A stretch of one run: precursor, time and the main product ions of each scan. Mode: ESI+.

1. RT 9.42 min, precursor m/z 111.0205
88.0047:100 97.0099:29 94.0655:8 96.0685:4 83.0609:3 96.0561:3 111.0189:2 93.0702:2 84.0811:2

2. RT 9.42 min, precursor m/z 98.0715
98.0717:100 81.0453:18 83.0566:1 87.0045:1

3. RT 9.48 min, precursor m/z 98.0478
98.0479:100 81.0453:66 80.0501:3

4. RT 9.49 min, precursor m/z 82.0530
82.0531:100 82.0657:80 82.0486:37 81.0453:33

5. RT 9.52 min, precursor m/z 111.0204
88.0047:100 97.0099:29 94.0654:9 96.0561:4 96.0686:4 111.0192:4 83.0609:3 84.0811:3 93.0703:3

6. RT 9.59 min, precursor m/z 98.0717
98.0717:100 81.0453:17 81.0701:1 87.0049:1

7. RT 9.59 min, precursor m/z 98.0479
98.0479:100 81.0453:31 93.8983:2

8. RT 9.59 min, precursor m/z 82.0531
82.0531:100 82.0656:53 81.0452:39 82.0486:31

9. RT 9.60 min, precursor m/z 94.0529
94.0655:100 94.0415:16 94.0529:14 93.0454:14

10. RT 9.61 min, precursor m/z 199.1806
199.1805:100 100.0761:65 111.1170:30 83.0861:16 85.0766:6

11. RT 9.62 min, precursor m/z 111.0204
88.0047:100 97.0099:30 94.0655:7 96.0686:3 83.0609:2 96.0560:2

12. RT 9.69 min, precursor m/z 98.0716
98.0717:100 81.0453:17

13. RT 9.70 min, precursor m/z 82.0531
82.0532:100 81.0454:51 82.0655:43 82.0485:40

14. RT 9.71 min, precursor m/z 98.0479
98.0478:100 81.0452:50 80.0504:2 92.0065:2

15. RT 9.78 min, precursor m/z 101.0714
101.0714:100 83.0498:26 84.0813:22 84.0687:13 89.0027:4

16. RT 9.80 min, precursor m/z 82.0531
82.0532:100 82.0657:41 82.0486:36 81.0454:35

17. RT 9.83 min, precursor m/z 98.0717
98.0718:100 81.0454:19 87.0045:1

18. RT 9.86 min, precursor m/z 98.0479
98.0480:100 81.0453:78 87.0049:6 83.0606:5

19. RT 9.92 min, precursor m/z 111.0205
88.0047:100 97.0099:31 94.0655:6 96.0560:4 96.0686:4 111.0190:3 83.0609:3 84.0814:2

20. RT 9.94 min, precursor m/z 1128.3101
299.0612:100 239.0947:88 359.0288:83 355.0699:64 225.0428:58 167.0554:58 285.0096:50 91.0579:45 221.0843:29 149.0444:24

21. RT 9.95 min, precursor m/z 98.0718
98.0717:100 81.0453:21 81.0706:1

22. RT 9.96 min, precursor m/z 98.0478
98.0478:100 81.0453:58 83.0563:4

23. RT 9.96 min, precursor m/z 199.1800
199.1802:100 100.0761:75 111.1172:32 83.0859:7 153.1149:5

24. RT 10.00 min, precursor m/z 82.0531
82.0531:100 81.0451:47 82.0657:46 82.0485:26

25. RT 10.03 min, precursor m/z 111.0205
88.0047:100 97.0100:39 94.0656:9 96.0560:4 83.0610:4 111.0189:3 96.0687:3

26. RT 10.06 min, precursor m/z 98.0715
98.0718:100 81.0453:20 81.0704:1 87.0045:1 83.0564:1

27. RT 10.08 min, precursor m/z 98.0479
98.0479:100 81.0453:57 89.9830:3

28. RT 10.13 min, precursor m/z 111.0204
88.0047:100 97.0099:31 94.0656:9 96.0561:4 96.0687:3 84.0811:3

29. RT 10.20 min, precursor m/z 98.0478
98.0479:100 81.0453:44 81.0705:3 83.0563:3 80.9396:2

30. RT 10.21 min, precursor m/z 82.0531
82.0531:100 82.0656:53 81.0452:43 82.0487:26

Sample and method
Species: Streptomyces albus
Mass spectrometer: Q Exactive
Preparation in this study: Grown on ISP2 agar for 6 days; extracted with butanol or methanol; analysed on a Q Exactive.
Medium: ISP2 agar
Time: 6 days
Strain: ATCC 21838
Title: Streptomyces albus ATCC 21838
MassIVE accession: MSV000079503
